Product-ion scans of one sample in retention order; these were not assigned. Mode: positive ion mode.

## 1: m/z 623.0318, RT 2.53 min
No.	Product m/z	I
1	289.944	21
2	331.955	25
3	393.972	40
4	413.978	28
5	455.990	27
6	475.994	29
7	477.988	39
8	540.007	72
9	558.017	25
10	623.032	100

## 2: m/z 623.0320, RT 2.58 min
No.	Product m/z	I
1	331.953	25
2	393.971	35
3	413.978	21
4	415.975	24
5	455.989	25
6	475.994	25
7	477.989	38
8	540.007	68
9	558.016	24
10	623.032	100

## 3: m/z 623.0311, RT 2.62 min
No.	Product m/z	I
1	331.954	25
2	351.960	20
3	393.971	43
4	413.977	25
5	455.989	29
6	475.995	34
7	477.990	45
8	540.008	72
9	558.019	29
10	623.031	100

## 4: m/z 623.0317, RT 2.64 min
No.	Product m/z	I
1	289.944	26
2	331.954	37
3	393.969	51
4	413.978	35
5	455.988	35
6	475.995	38
7	477.989	51
8	540.007	100
9	558.018	37
10	623.032	99

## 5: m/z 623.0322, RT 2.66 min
No.	Product m/z	I
1	331.952	30
2	393.971	47
3	413.977	26
4	415.975	22
5	455.988	32
6	475.995	40
7	477.989	54
8	540.007	82
9	558.018	32
10	623.031	100

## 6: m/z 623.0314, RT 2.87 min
No.	Product m/z	I
1	289.944	22
2	331.954	30
3	393.972	39
4	413.979	29
5	455.989	25
6	475.993	43
7	477.990	49
8	540.007	77
9	558.019	34
10	623.032	100

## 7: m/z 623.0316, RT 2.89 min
No.	Product m/z	I
1	331.953	41
2	393.972	57
3	413.978	31
4	415.974	31
5	455.988	41
6	475.996	43
7	477.991	60
8	540.007	100
9	558.017	35
10	623.033	98

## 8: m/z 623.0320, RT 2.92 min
No.	Product m/z	I
1	331.954	24
2	393.970	46
3	413.977	27
4	415.971	20
5	455.988	36
6	475.995	30
7	477.989	46
8	540.006	71
9	558.016	30
10	623.031	100

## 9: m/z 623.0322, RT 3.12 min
No.	Product m/z	I
1	331.955	27
2	393.972	53
3	413.978	29
4	415.972	22
5	455.988	38
6	475.995	30
7	477.990	52
8	540.008	88
9	558.016	27
10	623.032	100

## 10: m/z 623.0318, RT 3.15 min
No.	Product m/z	I
1	331.955	19
2	393.970	44
3	413.978	26
4	415.974	17
5	455.989	24
6	475.993	27
7	477.990	38
8	540.006	74
9	558.017	33
10	623.031	100

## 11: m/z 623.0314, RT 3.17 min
No.	Product m/z	I
1	331.954	27
2	351.960	18
3	393.971	37
4	413.977	28
5	455.988	27
6	475.994	32
7	477.990	46
8	540.006	79
9	558.019	29
10	623.030	100

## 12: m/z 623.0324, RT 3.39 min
No.	Product m/z	I
1	331.954	24
2	393.971	37
3	413.978	23
4	415.973	23
5	455.989	29
6	475.994	35
7	477.990	42
8	540.006	85
9	558.017	31
10	623.032	100

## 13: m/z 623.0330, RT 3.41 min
No.	Product m/z	I
1	331.953	28
2	393.971	38
3	413.977	26
4	415.973	17
5	455.988	28
6	475.995	28
7	477.990	40
8	540.006	69
9	558.018	28
10	623.031	100

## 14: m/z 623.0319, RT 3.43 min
No.	Product m/z	I
1	331.954	32
2	351.961	28
3	393.972	52
4	413.978	33
5	455.989	40
6	475.995	44
7	477.989	53
8	540.007	100
9	558.019	31
10	623.031	87

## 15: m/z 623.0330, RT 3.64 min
No.	Product m/z	I
1	289.943	22
2	331.953	21
3	393.972	45
4	413.976	27
5	455.988	28
6	475.994	27
7	477.990	44
8	540.007	80
9	558.017	31
10	623.032	100

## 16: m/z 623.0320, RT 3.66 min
No.	Product m/z	I
1	331.954	25
2	393.971	36
3	413.977	26
4	415.973	21
5	455.987	24
6	475.994	34
7	477.990	40
8	540.006	74
9	558.018	31
10	623.032	100

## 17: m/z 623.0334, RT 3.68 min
No.	Product m/z	I
1	331.954	27
2	393.971	42
3	413.977	27
4	415.973	23
5	455.988	30
6	475.993	29
7	477.991	41
8	540.007	81
9	558.018	24
10	623.031	100

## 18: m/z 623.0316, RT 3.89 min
No.	Product m/z	I
1	331.955	36
2	393.971	65
3	413.977	31
4	415.973	29
5	455.986	39
6	475.995	36
7	477.991	55
8	540.008	99
9	558.018	39
10	623.030	100

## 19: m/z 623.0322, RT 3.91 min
No.	Product m/z	I
1	331.954	19
2	393.971	31
3	413.979	26
4	415.973	19
5	455.988	26
6	475.995	23
7	477.989	37
8	540.006	68
9	558.018	27
10	623.032	100

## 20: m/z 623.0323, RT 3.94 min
No.	Product m/z	I
1	331.954	24
2	351.960	20
3	393.971	44
4	413.976	21
5	455.988	23
6	475.994	29
7	477.990	50
8	540.006	77
9	558.017	29
10	623.031	100

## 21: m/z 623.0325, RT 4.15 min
No.	Product m/z	I
1	331.954	26
2	393.972	40
3	413.976	29
4	415.973	19
5	455.988	23
6	475.994	28
7	477.990	48
8	540.006	76
9	558.017	29
10	623.031	100

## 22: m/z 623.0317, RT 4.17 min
No.	Product m/z	I
1	289.944	18
2	331.954	27
3	393.972	38
4	413.976	24
5	455.989	23
6	475.995	28
7	477.989	34
8	540.007	69
9	558.017	24
10	623.031	100

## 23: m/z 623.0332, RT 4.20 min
No.	Product m/z	I
1	331.954	30
2	393.971	46
3	413.977	24
4	415.974	22
5	455.987	32
6	475.995	37
7	477.991	47
8	540.007	81
9	558.016	33
10	623.032	100

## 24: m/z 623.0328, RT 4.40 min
No.	Product m/z	I
1	331.955	24
2	393.971	50
3	413.978	25
4	415.972	18
5	455.987	30
6	475.995	38
7	477.991	48
8	540.006	72
9	558.017	26
10	623.032	100

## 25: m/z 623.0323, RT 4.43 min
No.	Product m/z	I
1	289.943	20
2	331.954	26
3	393.972	35
4	413.978	30
5	455.988	27
6	475.993	29
7	477.991	35
8	540.006	68
9	558.016	30
10	623.032	100

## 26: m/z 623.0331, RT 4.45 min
No.	Product m/z	I
1	331.954	33
2	393.972	45
3	413.977	31
4	415.974	24
5	455.988	31
6	475.994	29
7	477.991	44
8	540.006	83
9	558.016	30
10	623.032	100

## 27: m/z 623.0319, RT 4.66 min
No.	Product m/z	I
1	331.955	27
2	351.961	19
3	393.971	45
4	413.978	18
5	455.988	28
6	475.993	30
7	477.991	50
8	540.007	81
9	558.016	32
10	623.032	100

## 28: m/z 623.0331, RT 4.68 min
No.	Product m/z	I
1	331.954	29
2	393.971	36
3	413.977	28
4	415.974	22
5	455.987	26
6	475.996	30
7	477.990	45
8	540.006	72
9	558.018	27
10	623.030	100

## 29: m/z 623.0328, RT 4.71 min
No.	Product m/z	I
1	331.953	21
2	393.973	36
3	413.976	24
4	415.973	19
5	455.987	25
6	475.995	32
7	477.992	37
8	540.006	69
9	558.018	26
10	623.031	100

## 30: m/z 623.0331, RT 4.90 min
No.	Product m/z	I
1	331.956	26
2	393.971	47
3	413.978	28
4	415.974	20
5	455.989	21
6	475.995	31
7	477.990	41
8	540.007	73
9	558.019	29
10	623.033	100

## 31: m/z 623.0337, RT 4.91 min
No.	Product m/z	I
1	331.954	27
2	393.971	37
3	413.976	25
4	415.975	21
5	455.989	33
6	475.994	32
7	477.990	41
8	540.008	74
9	558.017	28
10	623.031	100

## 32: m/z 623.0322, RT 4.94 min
No.	Product m/z	I
1	331.954	23
2	393.970	38
3	413.978	28
4	415.973	18
5	455.986	23
6	475.994	29
7	477.988	41
8	540.005	76
9	558.017	23
10	623.031	100

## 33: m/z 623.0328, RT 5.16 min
No.	Product m/z	I
1	331.954	26
2	393.972	47
3	413.977	30
4	415.973	28
5	455.987	24
6	475.993	34
7	477.990	48
8	540.007	77
9	558.017	34
10	623.030	100

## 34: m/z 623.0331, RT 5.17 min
No.	Product m/z	I
1	331.953	27
2	393.971	34
3	413.977	24
4	415.972	19
5	455.988	21
6	475.993	25
7	477.990	36
8	540.008	77
9	558.018	28
10	623.031	100

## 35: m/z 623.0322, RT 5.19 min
No.	Product m/z	I
1	331.954	19
2	351.960	22
3	393.970	39
4	415.973	17
5	455.988	29
6	475.993	30
7	477.988	46
8	540.006	74
9	558.015	23
10	623.030	100

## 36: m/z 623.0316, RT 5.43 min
No.	Product m/z	I
1	331.953	24
2	393.970	47
3	413.977	26
4	415.972	27
5	455.987	28
6	475.995	33
7	477.990	46
8	540.007	77
9	558.016	33
10	623.031	100

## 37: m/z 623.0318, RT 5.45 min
No.	Product m/z	I
1	331.955	24
2	351.960	18
3	393.971	41
4	413.977	21
5	455.989	24
6	475.994	25
7	477.990	40
8	540.007	60
9	558.018	26
10	623.032	100

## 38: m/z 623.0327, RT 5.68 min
No.	Product m/z	I
1	331.954	27
2	393.971	38
3	413.976	22
4	415.973	19
5	455.988	27
6	475.993	31
7	477.991	42
8	540.007	71
9	558.014	23
10	623.032	100

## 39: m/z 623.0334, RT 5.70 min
No.	Product m/z	I
1	331.953	26
2	393.971	45
3	413.979	28
4	415.972	23
5	455.985	27
6	475.995	23
7	477.990	48
8	540.008	84
9	558.017	29
10	623.030	100

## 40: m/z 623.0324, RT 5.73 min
No.	Product m/z	I
1	331.954	23
2	393.970	37
3	413.978	27
4	415.972	21
5	455.986	22
6	475.993	28
7	477.990	35
8	540.007	78
9	558.016	31
10	623.032	100

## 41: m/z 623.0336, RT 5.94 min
No.	Product m/z	I
1	331.955	22
2	393.971	37
3	413.977	22
4	415.975	16
5	455.988	30
6	475.996	32
7	477.991	32
8	540.007	73
9	558.018	27
10	623.031	100

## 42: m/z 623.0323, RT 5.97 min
No.	Product m/z	I
1	331.953	20
2	393.970	49
3	413.976	21
4	415.973	19
5	455.987	18
6	475.993	31
7	477.990	40
8	540.006	75
9	558.018	26
10	623.031	100

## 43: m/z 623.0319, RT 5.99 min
No.	Product m/z	I
1	331.955	25
2	393.969	44
3	413.977	32
4	415.971	21
5	455.987	27
6	475.992	35
7	477.989	42
8	540.006	80
9	558.016	32
10	623.031	100

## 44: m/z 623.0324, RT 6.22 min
No.	Product m/z	I
1	331.953	35
2	393.971	41
3	413.977	22
4	415.972	21
5	455.985	30
6	475.993	38
7	477.990	42
8	540.006	82
9	558.016	32
10	623.029	100

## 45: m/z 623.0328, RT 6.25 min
No.	Product m/z	I
1	331.955	30
2	351.960	21
3	393.971	42
4	413.976	30
5	455.988	34
6	475.995	32
7	477.990	51
8	540.007	78
9	558.016	30
10	623.031	100

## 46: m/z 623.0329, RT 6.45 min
No.	Product m/z	I
1	331.955	26
2	393.971	44
3	413.978	19
4	415.972	19
5	455.985	23
6	475.994	28
7	477.990	43
8	540.006	86
9	558.017	24
10	623.031	100

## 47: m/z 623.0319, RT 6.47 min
No.	Product m/z	I
1	289.945	20
2	331.953	29
3	393.970	38
4	413.979	27
5	455.987	33
6	475.993	29
7	477.989	36
8	540.006	79
9	558.017	23
10	623.031	100

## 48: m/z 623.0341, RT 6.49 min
No.	Product m/z	I
1	289.943	20
2	331.954	22
3	393.970	44
4	413.976	22
5	455.987	33
6	475.993	33
7	477.991	50
8	540.005	73
9	558.017	27
10	623.033	100

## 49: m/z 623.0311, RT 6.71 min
No.	Product m/z	I
1	331.954	22
2	393.972	31
3	413.975	23
4	415.972	22
5	455.987	19
6	475.992	26
7	477.990	47
8	540.007	75
9	558.018	25
10	623.032	100

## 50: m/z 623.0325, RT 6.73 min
No.	Product m/z	I
1	331.955	29
2	351.962	18
3	393.972	44
4	413.978	26
5	455.987	25
6	475.995	32
7	477.990	34
8	540.007	68
9	558.016	34
10	623.031	100

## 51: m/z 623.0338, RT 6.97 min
No.	Product m/z	I
1	331.952	24
2	393.971	45
3	413.978	24
4	415.972	27
5	455.987	25
6	475.993	36
7	477.990	39
8	540.005	73
9	558.018	25
10	623.031	100

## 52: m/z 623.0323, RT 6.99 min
No.	Product m/z	I
1	331.953	22
2	393.969	33
3	413.976	25
4	415.973	28
5	455.988	27
6	475.994	33
7	477.989	38
8	540.005	75
9	558.016	25
10	623.031	100

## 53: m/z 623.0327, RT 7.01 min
No.	Product m/z	I
1	289.944	22
2	331.954	28
3	393.972	41
4	413.977	24
5	455.987	30
6	475.995	27
7	477.990	44
8	540.007	90
9	558.017	30
10	623.031	100

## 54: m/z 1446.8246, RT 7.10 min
No.	Product m/z	I
1	136.076	8
2	1440.821	6
3	1441.156	7
4	1441.493	9
5	1441.820	9
6	1442.160	7
7	1442.491	8
8	1446.825	100

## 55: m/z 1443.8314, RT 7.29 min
No.	Product m/z	I
1	136.075	9
2	1435.832	5
3	1436.157	7
4	1436.490	6
5	1436.826	4
6	1441.159	32
7	1441.496	70
8	1441.830	95
9	1442.162	100
10	1443.826	15

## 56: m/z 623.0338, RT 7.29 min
No.	Product m/z	I
1	331.954	22
2	393.971	42
3	413.976	22
4	415.973	19
5	455.986	28
6	475.994	33
7	477.990	41
8	540.006	78
9	558.019	21
10	623.032	100

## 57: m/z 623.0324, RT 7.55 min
No.	Product m/z	I
1	331.955	29
2	351.959	19
3	393.972	36
4	413.978	26
5	455.989	23
6	475.994	27
7	477.989	33
8	540.006	69
9	558.018	29
10	623.031	100

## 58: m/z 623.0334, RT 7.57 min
No.	Product m/z	I
1	289.943	20
2	331.954	32
3	393.970	36
4	415.972	22
5	455.989	28
6	475.993	33
7	477.988	35
8	540.006	72
9	558.018	32
10	623.031	100

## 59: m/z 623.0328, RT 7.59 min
No.	Product m/z	I
1	331.954	32
2	351.960	22
3	393.971	42
4	413.978	30
5	455.986	37
6	475.994	34
7	477.991	45
8	540.006	81
9	558.016	37
10	623.031	100

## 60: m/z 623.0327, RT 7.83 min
No.	Product m/z	I
1	331.953	26
2	393.970	34
3	413.976	24
4	415.974	17
5	455.988	28
6	475.993	28
7	477.991	42
8	540.007	70
9	558.016	29
10	623.031	100

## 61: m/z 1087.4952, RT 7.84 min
No.	Product m/z	I
1	70.065	19
2	249.123	100
3	277.119	79
4	295.129	62
5	362.207	32
6	390.202	30
7	501.234	22
8	793.373	46
9	794.375	21
10	1087.497	54

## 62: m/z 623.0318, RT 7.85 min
No.	Product m/z	I
1	331.953	26
2	393.969	46
3	413.976	35
4	415.973	29
5	455.986	36
6	475.993	32
7	477.989	39
8	540.004	83
9	558.016	30
10	623.030	100

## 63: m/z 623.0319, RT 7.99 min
No.	Product m/z	I
1	331.954	23
2	393.971	38
3	413.975	22
4	415.974	24
5	455.986	26
6	475.994	26
7	477.990	41
8	540.006	67
9	558.017	21
10	623.032	100

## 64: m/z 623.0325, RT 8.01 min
No.	Product m/z	I
1	331.954	28
2	393.970	49
3	413.978	22
4	415.971	18
5	455.986	21
6	475.995	36
7	477.991	42
8	540.006	76
9	558.015	25
10	623.030	100

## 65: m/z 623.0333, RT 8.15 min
No.	Product m/z	I
1	331.954	25
2	393.972	44
3	413.977	39
4	415.974	22
5	455.989	28
6	475.994	36
7	477.988	33
8	540.007	76
9	558.018	29
10	623.031	100

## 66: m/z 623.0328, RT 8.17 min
No.	Product m/z	I
1	331.956	21
2	393.971	40
3	413.977	20
4	415.974	19
5	455.989	19
6	475.994	23
7	477.990	27
8	540.006	60
9	558.019	26
10	623.032	100

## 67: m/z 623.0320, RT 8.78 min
No.	Product m/z	I
1	331.955	29
2	393.970	52
3	413.977	27
4	415.971	27
5	455.989	24
6	475.993	43
7	477.990	43
8	540.006	76
9	558.018	31
10	623.032	100

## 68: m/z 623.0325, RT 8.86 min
No.	Product m/z	I
1	331.954	30
2	393.971	47
3	413.977	28
4	415.972	22
5	455.988	21
6	475.992	40
7	477.989	43
8	540.008	85
9	558.018	30
10	623.031	100

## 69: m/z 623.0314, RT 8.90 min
No.	Product m/z	I
1	289.944	22
2	393.971	32
3	413.975	28
4	415.975	21
5	455.989	34
6	475.992	40
7	477.988	48
8	540.006	79
9	558.016	34
10	623.033	100

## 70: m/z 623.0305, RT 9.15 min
No.	Product m/z	I
1	289.943	19
2	331.955	25
3	393.971	44
4	413.978	22
5	455.987	28
6	475.992	29
7	477.989	40
8	540.007	72
9	558.017	31
10	623.030	100

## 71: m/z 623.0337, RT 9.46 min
No.	Product m/z	I
1	331.954	29
2	351.960	24
3	393.969	47
4	415.972	27
5	455.988	33
6	475.994	32
7	477.991	42
8	540.006	82
9	558.013	32
10	623.029	100

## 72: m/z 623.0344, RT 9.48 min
No.	Product m/z	I
1	331.954	26
2	351.960	19
3	393.971	40
4	413.976	29
5	455.987	27
6	475.994	31
7	477.989	40
8	540.007	74
9	558.016	22
10	623.031	100

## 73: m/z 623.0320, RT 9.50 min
No.	Product m/z	I
1	331.953	32
2	393.970	37
3	413.976	32
4	415.971	26
5	455.988	37
6	475.993	35
7	477.990	59
8	540.007	91
9	558.017	28
10	623.030	100

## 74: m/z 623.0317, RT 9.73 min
No.	Product m/z	I
1	331.953	26
2	393.972	37
3	413.977	28
4	415.975	20
5	455.986	24
6	475.994	28
7	477.989	37
8	540.006	67
9	558.016	21
10	623.030	100

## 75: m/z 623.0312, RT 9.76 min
No.	Product m/z	I
1	331.953	30
2	393.971	40
3	413.978	19
4	415.974	18
5	455.989	33
6	475.995	33
7	477.990	38
8	540.007	72
9	558.019	28
10	623.032	100

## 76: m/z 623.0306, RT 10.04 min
No.	Product m/z	I
1	331.954	26
2	351.962	21
3	393.970	34
4	415.972	22
5	455.987	27
6	475.995	27
7	477.989	33
8	540.006	72
9	558.016	25
10	623.032	100

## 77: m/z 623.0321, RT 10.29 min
No.	Product m/z	I
1	331.954	27
2	393.970	38
3	413.976	25
4	415.970	21
5	455.986	26
6	475.994	28
7	477.989	33
8	540.006	69
9	558.017	25
10	623.031	100

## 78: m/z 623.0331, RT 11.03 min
No.	Product m/z	I
1	331.954	31
2	393.970	39
3	413.978	23
4	415.974	16
5	455.988	32
6	475.995	19
7	477.989	37
8	540.006	75
9	558.018	26
10	623.031	100

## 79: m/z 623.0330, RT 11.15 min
No.	Product m/z	I
1	331.952	37
2	393.971	34
3	413.977	23
4	415.974	27
5	455.989	27
6	475.995	30
7	477.989	42
8	540.006	70
9	558.017	33
10	623.030	100

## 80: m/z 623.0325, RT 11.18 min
No.	Product m/z	I
1	331.955	31
2	393.971	36
3	413.977	26
4	415.973	22
5	455.990	26
6	475.994	32
7	477.989	34
8	540.008	80
9	558.017	27
10	623.031	100

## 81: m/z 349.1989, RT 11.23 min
No.	Product m/z	I
1	81.070	7
2	91.054	9
3	105.070	11
4	119.086	9
5	131.086	12
6	173.132	6
7	215.178	20
8	239.179	6
9	257.189	13
10	349.198	100

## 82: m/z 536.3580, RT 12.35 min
No.	Product m/z	I
1	86.097	4
2	104.107	100
3	132.102	21
4	536.357	56

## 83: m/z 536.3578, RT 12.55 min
No.	Product m/z	I
1	104.107	100
2	105.110	5
3	132.102	17
4	536.357	58

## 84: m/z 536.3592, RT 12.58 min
No.	Product m/z	I
1	86.096	4
2	104.107	100
3	105.111	5
4	132.102	17
5	536.356	47

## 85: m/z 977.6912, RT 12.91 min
No.	Product m/z	I
1	104.107	100
2	105.111	6
3	184.073	34
4	482.361	93
5	483.364	24
6	496.340	32
7	497.344	8
8	977.691	78

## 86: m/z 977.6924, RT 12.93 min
No.	Product m/z	I
1	104.107	100
2	105.110	5
3	184.073	32
4	482.361	92
5	483.365	25
6	496.340	31
7	497.343	9
8	977.691	71

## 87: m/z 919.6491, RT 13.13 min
No.	Product m/z	I
1	104.107	44
2	482.360	100
3	483.363	23

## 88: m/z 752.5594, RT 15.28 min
No.	Product m/z	I
1	91.054	12
2	95.086	14
3	119.085	12
4	168.079	26
5	184.073	100
6	361.273	59
7	362.277	11
8	392.292	36
9	611.538	14
10	752.555	63

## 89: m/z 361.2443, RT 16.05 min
No.	Product m/z	I
1	102.953	9
2	104.968	39
3	122.979	14
4	179.143	4
5	361.244	100

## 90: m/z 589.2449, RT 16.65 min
No.	Product m/z	I
1	485.234	10
2	486.239	4
3	529.223	14
4	530.232	11
5	533.252	7
6	587.229	6
7	589.244	100

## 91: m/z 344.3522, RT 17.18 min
No.	Product m/z	I
1	74.060	29
2	344.352	100

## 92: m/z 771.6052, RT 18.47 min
No.	Product m/z	I
1	86.097	4
2	125.000	4
3	184.073	100
4	185.076	12
5	768.585	11
6	769.590	11

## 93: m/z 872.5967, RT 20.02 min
No.	Product m/z	I
1	104.107	61
2	105.110	3
3	132.102	20
4	178.107	3
5	533.254	17
6	534.258	6
7	592.267	14
8	593.274	32
9	594.278	12
10	872.597	100

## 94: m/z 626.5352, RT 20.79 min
No.	Product m/z	I
1	83.086	4
2	85.029	93
3	95.085	5
4	144.103	8
5	626.533	100

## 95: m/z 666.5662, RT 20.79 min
No.	Product m/z	I
1	81.070	7
2	83.086	7
3	85.029	62
4	95.085	12
5	109.101	12
6	123.116	8
7	144.102	10
8	207.175	7
9	664.549	17
10	666.563	100

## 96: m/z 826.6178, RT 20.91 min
No.	Product m/z	I
1	86.096	5
2	104.107	100
3	105.110	6
4	132.102	35
5	178.107	7
6	184.073	26
7	824.599	40
8	826.614	95

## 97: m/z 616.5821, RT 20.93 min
No.	Product m/z	I
1	105.070	5
2	616.579	100

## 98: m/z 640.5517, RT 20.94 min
No.	Product m/z	I
1	85.028	78
2	95.086	6
3	97.101	7
4	144.102	9
5	177.163	10
6	195.174	8
7	285.278	5
8	297.205	14
9	638.534	5
10	640.548	100

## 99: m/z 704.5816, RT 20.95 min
No.	Product m/z	I
1	81.070	10
2	85.028	57
3	95.086	14
4	107.085	8
5	109.101	7
6	121.101	7
7	144.102	10
8	157.049	7
9	702.566	14
10	704.578	100

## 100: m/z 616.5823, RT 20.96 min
No.	Product m/z	I
1	104.107	5
2	105.070	8
3	616.579	100

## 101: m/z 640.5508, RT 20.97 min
No.	Product m/z	I
1	83.086	5
2	85.029	73
3	95.086	7
4	97.101	7
5	144.102	7
6	177.164	11
7	195.175	9
8	285.278	5
9	297.207	14
10	640.548	100

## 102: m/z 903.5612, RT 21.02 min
No.	Product m/z	I
1	503.243	10
2	537.250	13
3	538.256	24
4	539.259	8
5	565.244	19
6	566.247	9
7	607.253	8
8	625.266	24
9	626.268	9
10	903.558	100

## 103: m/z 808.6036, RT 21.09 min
No.	Product m/z	I
1	104.107	5
2	184.073	100
3	185.078	5
4	196.073	4
5	236.148	13
6	522.378	15
7	808.601	41

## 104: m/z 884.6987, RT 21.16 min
No.	Product m/z	I
1	104.107	47
2	132.102	15
3	178.108	4
4	884.694	100

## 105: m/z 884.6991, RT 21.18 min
No.	Product m/z	I
1	104.107	47
2	132.102	17
3	178.108	4
4	184.073	3
5	884.693	100

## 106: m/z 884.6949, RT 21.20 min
No.	Product m/z	I
1	104.107	43
2	132.102	14
3	184.073	3
4	591.261	4
5	884.694	100

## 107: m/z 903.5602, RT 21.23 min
No.	Product m/z	I
1	503.244	10
2	537.250	12
3	538.256	23
4	539.259	8
5	565.242	18
6	566.248	8
7	607.253	7
8	625.263	29
9	626.268	11
10	903.558	100

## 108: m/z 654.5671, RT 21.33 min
No.	Product m/z	I
1	81.069	5
2	83.086	5
3	85.029	80
4	95.086	7
5	109.101	6
6	144.102	11
7	339.254	10
8	652.549	18
9	654.563	100

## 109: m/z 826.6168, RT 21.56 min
No.	Product m/z	I
1	104.107	81
2	105.110	4
3	132.102	23
4	184.073	42
5	185.077	6
6	826.616	100

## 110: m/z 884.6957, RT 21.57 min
No.	Product m/z	I
1	104.107	47
2	132.102	19
3	531.239	20
4	549.249	13
5	559.236	12
6	591.260	76
7	592.265	9
8	608.263	11
9	609.270	30
10	884.695	100

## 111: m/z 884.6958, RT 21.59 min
No.	Product m/z	I
1	104.107	49
2	132.102	17
3	531.237	20
4	549.248	17
5	559.234	14
6	591.260	96
7	592.262	13
8	608.263	17
9	609.269	43
10	884.694	100

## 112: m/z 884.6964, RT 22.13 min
No.	Product m/z	I
1	104.107	25
2	531.239	26
3	548.243	9
4	549.249	18
5	559.235	19
6	591.260	100
7	592.263	12
8	608.263	20
9	609.271	43
10	884.695	41

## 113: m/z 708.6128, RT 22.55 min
No.	Product m/z	I
1	81.070	8
2	85.029	100
3	95.085	9
4	109.101	8
5	121.101	5
6	135.116	5
7	144.102	12
8	236.149	8
9	706.596	47
10	708.608	88

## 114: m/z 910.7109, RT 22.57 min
No.	Product m/z	I
1	86.097	2
2	104.107	48
3	132.102	14
4	184.074	4
5	910.707	100

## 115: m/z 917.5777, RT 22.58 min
No.	Product m/z	I
1	551.264	100
2	552.269	70
3	553.273	17
4	565.243	9
5	579.259	24
6	580.263	11
7	607.252	16
8	639.280	32
9	640.283	13
10	917.573	95

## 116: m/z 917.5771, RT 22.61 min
No.	Product m/z	I
1	551.264	100
2	552.269	69
3	553.273	17
4	565.242	9
5	579.258	24
6	580.263	10
7	607.253	16
8	639.279	33
9	640.283	12
10	917.573	85

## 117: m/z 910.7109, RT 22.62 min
No.	Product m/z	I
1	104.107	44
2	105.110	4
3	132.102	15
4	184.072	5
5	910.708	100

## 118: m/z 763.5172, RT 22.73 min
No.	Product m/z	I
1	86.097	4
2	101.071	34
3	184.074	100

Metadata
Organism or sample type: Orbicella faveolata
MS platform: impact II
Preparation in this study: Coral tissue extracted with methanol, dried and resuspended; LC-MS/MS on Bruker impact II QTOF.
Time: Winter
Material: coral tissue extract
Setting: Sand
Health: healthy (SCTLD absent)
Project: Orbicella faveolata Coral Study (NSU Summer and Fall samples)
